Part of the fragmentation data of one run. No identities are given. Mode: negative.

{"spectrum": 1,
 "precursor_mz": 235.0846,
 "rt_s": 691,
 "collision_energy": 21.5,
 "mz": [90.9320, 103.9186, 106.9270, 128.9835, 136.8880, 145.0157, 146.9585, 173.0103, 178.0409],
 "I": [52, 30, 45, 28, 21, 100, 69, 32, 22]}

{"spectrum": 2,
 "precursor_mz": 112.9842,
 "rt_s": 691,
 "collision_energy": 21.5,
 "mz": [68.9942, 112.9842],
 "I": [100, 11]}

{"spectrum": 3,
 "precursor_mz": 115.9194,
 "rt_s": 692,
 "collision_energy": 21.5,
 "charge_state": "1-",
 "mz": [99.9244, 115.9194],
 "I": [11, 100]}

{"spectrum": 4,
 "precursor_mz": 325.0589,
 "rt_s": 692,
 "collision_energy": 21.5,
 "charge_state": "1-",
 "mz": [161.0168, 162.0247, 163.0325, 325.0588],
 "I": [1, 30, 16, 100]}

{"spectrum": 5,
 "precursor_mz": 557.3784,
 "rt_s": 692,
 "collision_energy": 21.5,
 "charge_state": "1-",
 "mz": [58.0655, 61.9295, 61.9322, 70.9840, 121.8994, 147.0551, 163.0325, 287.1218, 529.3850, 557.3798],
 "I": [2, 2, 5, 11, 2, 3, 18, 3, 9, 100]}

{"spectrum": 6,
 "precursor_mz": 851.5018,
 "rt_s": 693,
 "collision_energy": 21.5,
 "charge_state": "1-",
 "mz": [68.9942, 112.9842],
 "I": [15, 100]}

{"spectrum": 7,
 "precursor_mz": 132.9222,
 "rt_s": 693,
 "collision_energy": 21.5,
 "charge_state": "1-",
 "mz": [100.9322, 115.9194, 116.9196, 132.9222],
 "I": [8, 100, 4, 20]}

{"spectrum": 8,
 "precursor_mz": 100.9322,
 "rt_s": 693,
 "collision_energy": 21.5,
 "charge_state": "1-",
 "mz": [99.9244, 100.9016, 100.9247, 100.9322, 100.9663],
 "I": [28, 1, 24, 100, 1]}

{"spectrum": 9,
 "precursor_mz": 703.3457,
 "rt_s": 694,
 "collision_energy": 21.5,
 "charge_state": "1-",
 "mz": [100.9322, 115.9194, 158.9744, 219.2727],
 "I": [17, 47, 100, 4]}

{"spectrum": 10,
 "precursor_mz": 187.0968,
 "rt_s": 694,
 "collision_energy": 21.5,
 "mz": [59.0124, 99.9245, 115.9190, 125.0959, 139.9773, 142.8973, 143.8976, 158.8920, 159.8930, 187.0968],
 "I": [3, 4, 2, 39, 3, 16, 19, 24, 28, 100]}

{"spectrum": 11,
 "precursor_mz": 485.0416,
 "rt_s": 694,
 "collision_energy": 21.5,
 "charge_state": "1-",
 "mz": [68.9723, 86.9320, 100.9320, 115.9192, 124.9224, 147.0539, 158.9743, 257.2354, 325.0596],
 "I": [100, 3, 11, 26, 3, 4, 64, 4, 9]}

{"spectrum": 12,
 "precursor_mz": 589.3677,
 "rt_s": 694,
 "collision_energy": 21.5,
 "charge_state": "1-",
 "mz": [65.9782, 241.8740, 543.3645],
 "I": [11, 13, 100]}

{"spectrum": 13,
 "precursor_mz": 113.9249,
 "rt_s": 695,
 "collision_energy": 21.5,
 "mz": [68.9942, 69.9976, 97.9299, 113.9249],
 "I": [27, 23, 13, 100]}

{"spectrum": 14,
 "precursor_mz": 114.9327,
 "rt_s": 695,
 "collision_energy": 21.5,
 "mz": [68.9942, 97.9300, 99.9243, 114.9327],
 "I": [11, 9, 70, 100]}

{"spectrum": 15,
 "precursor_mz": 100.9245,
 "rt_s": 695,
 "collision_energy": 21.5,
 "mz": [83.9292, 100.9246],
 "I": [2, 100]}

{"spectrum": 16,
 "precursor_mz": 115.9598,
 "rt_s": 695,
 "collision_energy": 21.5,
 "mz": [70.1394, 99.9243, 115.9596],
 "I": [17, 100, 6]}

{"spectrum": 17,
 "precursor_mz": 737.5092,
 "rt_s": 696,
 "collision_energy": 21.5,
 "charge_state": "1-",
 "mz": [163.0325, 279.2329, 280.2364, 737.5019],
 "I": [100, 5, 3, 4]}

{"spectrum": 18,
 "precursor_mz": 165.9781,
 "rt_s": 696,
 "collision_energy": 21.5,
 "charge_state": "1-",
 "mz": [57.9745, 134.0054, 165.9780],
 "I": [1, 1, 100]}

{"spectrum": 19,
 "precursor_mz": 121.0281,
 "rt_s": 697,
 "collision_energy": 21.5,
 "mz": [94.0282, 121.0282],
 "I": [3, 100]}

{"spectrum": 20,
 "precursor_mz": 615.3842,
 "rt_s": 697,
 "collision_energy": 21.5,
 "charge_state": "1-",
 "mz": [100.8704, 163.0325, 390.4169, 518.0544, 569.3804],
 "I": [13, 24, 17, 14, 100]}

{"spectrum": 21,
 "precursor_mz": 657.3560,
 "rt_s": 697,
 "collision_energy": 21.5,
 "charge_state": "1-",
 "mz": [68.9942, 112.9842],
 "I": [12, 100]}

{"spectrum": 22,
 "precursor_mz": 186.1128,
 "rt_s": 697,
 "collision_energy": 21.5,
 "mz": [55.9798, 59.9084, 66.9287, 85.8792, 125.0958, 142.8964, 142.9892, 158.8919, 186.1126],
 "I": [4, 5, 4, 4, 62, 21, 4, 27, 100]}

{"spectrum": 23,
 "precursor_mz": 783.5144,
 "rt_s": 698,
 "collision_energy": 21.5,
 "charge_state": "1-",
 "mz": [163.0325, 737.5082],
 "I": [100, 13]}

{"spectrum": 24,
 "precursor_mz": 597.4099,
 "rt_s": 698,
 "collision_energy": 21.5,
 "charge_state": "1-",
 "mz": [115.9194, 147.0549, 158.9744, 162.0249, 163.0325, 165.0283, 253.2167, 361.1962, 569.4150, 597.4095],
 "I": [2, 3, 5, 1, 25, 1, 2, 2, 10, 100]}

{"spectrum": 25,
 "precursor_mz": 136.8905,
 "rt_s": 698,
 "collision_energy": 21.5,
 "mz": [61.9831, 93.0332, 136.8905],
 "I": [2, 37, 100]}

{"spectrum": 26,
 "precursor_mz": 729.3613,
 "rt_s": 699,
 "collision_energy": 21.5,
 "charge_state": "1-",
 "mz": [100.9322, 115.9193, 158.9745, 293.2120, 294.2148],
 "I": [15, 39, 100, 11, 10]}

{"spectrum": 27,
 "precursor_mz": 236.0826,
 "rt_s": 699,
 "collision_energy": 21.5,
 "mz": [77.0125, 91.9299, 103.9187, 174.0079, 176.0240, 178.0400, 231.1093, 236.0829],
 "I": [9, 27, 15, 27, 65, 100, 9, 21]}

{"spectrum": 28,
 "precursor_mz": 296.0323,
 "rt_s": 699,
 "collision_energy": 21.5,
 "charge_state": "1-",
 "mz": [58.0202, 96.0223, 236.2757, 269.9831, 296.0322],
 "I": [3, 3, 3, 3, 100]}

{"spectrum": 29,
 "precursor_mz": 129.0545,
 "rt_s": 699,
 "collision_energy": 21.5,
 "mz": [71.1047, 84.9836, 85.0279, 99.9244],
 "I": [67, 25, 65, 100]}

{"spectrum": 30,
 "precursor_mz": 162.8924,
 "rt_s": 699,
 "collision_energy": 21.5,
 "mz": [92.8860, 99.9248, 118.9230, 118.9913, 119.0490, 119.9226, 142.9242, 145.0574, 160.1682, 162.8925],
 "I": [3, 4, 13, 16, 9, 3, 4, 3, 3, 100]}

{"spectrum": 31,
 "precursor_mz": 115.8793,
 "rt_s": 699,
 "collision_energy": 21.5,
 "mz": [99.9243, 115.8789],
 "I": [100, 5]}

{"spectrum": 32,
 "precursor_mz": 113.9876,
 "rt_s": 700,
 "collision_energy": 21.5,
 "mz": [68.9942, 69.9976, 97.9298, 113.9876],
 "I": [100, 84, 31, 18]}

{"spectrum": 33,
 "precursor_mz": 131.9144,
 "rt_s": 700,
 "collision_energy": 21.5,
 "mz": [99.9243, 100.9324, 115.9193],
 "I": [7, 5, 100]}

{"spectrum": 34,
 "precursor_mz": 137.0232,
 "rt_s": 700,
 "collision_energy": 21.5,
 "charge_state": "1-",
 "mz": [93.0331, 108.0204, 137.0231],
 "I": [100, 7, 85]}

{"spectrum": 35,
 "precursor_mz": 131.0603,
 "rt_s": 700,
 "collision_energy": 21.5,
 "mz": [70.9498, 70.9581, 85.0644, 87.0437, 98.9376, 99.9244, 113.9249, 131.0603],
 "I": [14, 2, 4, 14, 3, 18, 46, 100]}

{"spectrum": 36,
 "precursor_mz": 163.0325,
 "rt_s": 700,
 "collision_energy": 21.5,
 "mz": [101.9226, 118.9228, 118.9914, 119.0490, 163.0323],
 "I": [5, 12, 14, 15, 100]}

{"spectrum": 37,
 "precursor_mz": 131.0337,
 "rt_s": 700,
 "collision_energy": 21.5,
 "mz": [71.0155, 85.0643, 87.0437, 99.9243, 113.9249, 131.0339],
 "I": [27, 13, 19, 34, 100, 13]}

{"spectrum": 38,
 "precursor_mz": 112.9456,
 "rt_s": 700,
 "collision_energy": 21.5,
 "mz": [68.9942],
 "I": [100]}

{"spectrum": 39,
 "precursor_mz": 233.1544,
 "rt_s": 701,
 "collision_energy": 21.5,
 "mz": [70.9791, 83.0485, 197.1217, 233.1541],
 "I": [1, 2, 1, 100]}

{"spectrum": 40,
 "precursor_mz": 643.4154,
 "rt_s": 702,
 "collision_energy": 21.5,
 "mz": [70.8949, 70.8991, 100.9322, 115.9192, 158.9744, 246.9635, 329.9659, 485.4975, 548.3868, 597.4100],
 "I": [26, 13, 19, 49, 72, 21, 7, 7, 7, 100]}

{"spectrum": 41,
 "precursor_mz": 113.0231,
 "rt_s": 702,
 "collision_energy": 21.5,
 "mz": [68.9942],
 "I": [100]}

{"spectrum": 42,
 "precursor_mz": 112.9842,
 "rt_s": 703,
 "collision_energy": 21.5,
 "mz": [68.9942, 112.9842],
 "I": [100, 10]}

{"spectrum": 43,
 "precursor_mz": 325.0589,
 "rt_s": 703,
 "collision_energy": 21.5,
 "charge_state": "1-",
 "mz": [161.0168, 162.0247, 163.0325, 325.0588],
 "I": [1, 30, 15, 100]}

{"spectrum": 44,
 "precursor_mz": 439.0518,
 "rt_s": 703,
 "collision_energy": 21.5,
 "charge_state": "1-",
 "mz": [52.9668, 68.9944, 112.9844, 258.0977, 325.0587],
 "I": [8, 9, 73, 10, 100]}

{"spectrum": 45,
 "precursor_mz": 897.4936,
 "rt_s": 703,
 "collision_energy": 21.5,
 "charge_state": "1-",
 "mz": [71.0360, 100.9323, 115.9194, 158.9744, 163.0325],
 "I": [11, 17, 48, 100, 3]}

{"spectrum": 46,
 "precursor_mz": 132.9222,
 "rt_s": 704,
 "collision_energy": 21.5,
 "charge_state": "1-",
 "mz": [100.9322, 115.9194, 116.9196, 132.9222],
 "I": [8, 100, 4, 19]}

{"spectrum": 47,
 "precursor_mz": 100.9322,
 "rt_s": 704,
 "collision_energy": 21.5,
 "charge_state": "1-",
 "mz": [99.9244, 100.9246, 100.9322, 100.9672],
 "I": [33, 29, 100, 1]}

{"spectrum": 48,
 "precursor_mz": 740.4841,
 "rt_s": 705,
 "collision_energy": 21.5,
 "mz": [163.0326, 164.0361, 165.0282, 166.0317, 255.2327, 277.2173, 279.2299, 280.2359, 281.2401, 740.4897],
 "I": [50, 27, 63, 10, 26, 100, 12, 9, 9, 97]}

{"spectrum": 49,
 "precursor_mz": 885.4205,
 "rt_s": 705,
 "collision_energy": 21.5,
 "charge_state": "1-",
 "mz": [196.0373, 214.0489, 219.2056, 270.9666, 533.1935, 535.2114, 577.1873, 579.1995, 793.4123, 885.4121],
 "I": [22, 21, 15, 21, 40, 20, 100, 62, 72, 13]}

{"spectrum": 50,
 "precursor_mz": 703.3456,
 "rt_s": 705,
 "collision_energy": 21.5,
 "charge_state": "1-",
 "mz": [100.9324, 115.9192, 158.9745, 219.2755, 248.7722, 281.2246, 281.9600, 303.3254, 344.9236, 528.9500],
 "I": [17, 43, 100, 9, 6, 8, 6, 5, 5, 7]}

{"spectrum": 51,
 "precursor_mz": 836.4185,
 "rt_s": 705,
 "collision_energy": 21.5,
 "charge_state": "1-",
 "mz": [92.9376, 141.9594, 163.0327, 279.2325, 540.1782, 551.4062, 701.2923, 776.3670, 818.4025, 836.4166],
 "I": [6, 8, 17, 10, 7, 6, 6, 24, 16, 100]}

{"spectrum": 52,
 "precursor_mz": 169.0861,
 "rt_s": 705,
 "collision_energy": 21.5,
 "mz": [97.0640, 125.0600, 125.0961, 169.0859],
 "I": [10, 13, 100, 47]}

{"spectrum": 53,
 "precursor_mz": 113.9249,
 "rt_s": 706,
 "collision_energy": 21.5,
 "mz": [68.9943, 69.9976, 97.9299, 113.9249],
 "I": [39, 38, 12, 100]}

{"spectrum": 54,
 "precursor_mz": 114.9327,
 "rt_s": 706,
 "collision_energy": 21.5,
 "mz": [68.9942, 97.9300, 99.9243, 114.9328],
 "I": [15, 10, 75, 100]}

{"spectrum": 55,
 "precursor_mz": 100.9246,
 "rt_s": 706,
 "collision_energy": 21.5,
 "mz": [99.9243, 100.9246, 100.9321, 100.9657],
 "I": [35, 31, 100, 1]}

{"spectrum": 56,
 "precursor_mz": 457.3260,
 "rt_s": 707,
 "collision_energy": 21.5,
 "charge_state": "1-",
 "mz": [147.0551, 162.0261, 163.0325, 395.3441, 429.3311, 457.3257],
 "I": [3, 2, 24, 1, 15, 100]}

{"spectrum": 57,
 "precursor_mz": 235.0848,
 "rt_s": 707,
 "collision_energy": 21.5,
 "mz": [51.9494, 90.9318, 103.9189, 106.9266, 128.9848, 145.0155, 146.9588, 159.9244],
 "I": [19, 32, 21, 34, 29, 100, 62, 24]}

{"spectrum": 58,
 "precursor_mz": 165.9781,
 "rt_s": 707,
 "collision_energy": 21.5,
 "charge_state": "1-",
 "mz": [57.9744, 134.0058, 165.9781],
 "I": [1, 1, 100]}

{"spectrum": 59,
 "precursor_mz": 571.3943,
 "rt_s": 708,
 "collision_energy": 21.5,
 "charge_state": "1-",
 "mz": [112.9838, 147.0552, 162.0255, 163.0326, 165.0282, 246.0746, 333.1644, 411.3290, 543.3977, 571.3939],
 "I": [4, 3, 1, 22, 1, 1, 1, 1, 10, 100]}

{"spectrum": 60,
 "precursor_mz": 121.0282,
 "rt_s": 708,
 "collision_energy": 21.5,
 "mz": [78.9788, 80.0731, 85.0886, 94.0285, 121.0282],
 "I": [3, 3, 3, 6, 100]}

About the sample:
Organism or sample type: Solanum lycopersicum
Instrument: Thermo Q Exactive Plus Orbitrap
Extract: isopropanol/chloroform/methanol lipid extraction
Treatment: control (no waterlogging)
Material: roots
Method: C30 reversed phase, negative mode
Strain: Moneymaker
This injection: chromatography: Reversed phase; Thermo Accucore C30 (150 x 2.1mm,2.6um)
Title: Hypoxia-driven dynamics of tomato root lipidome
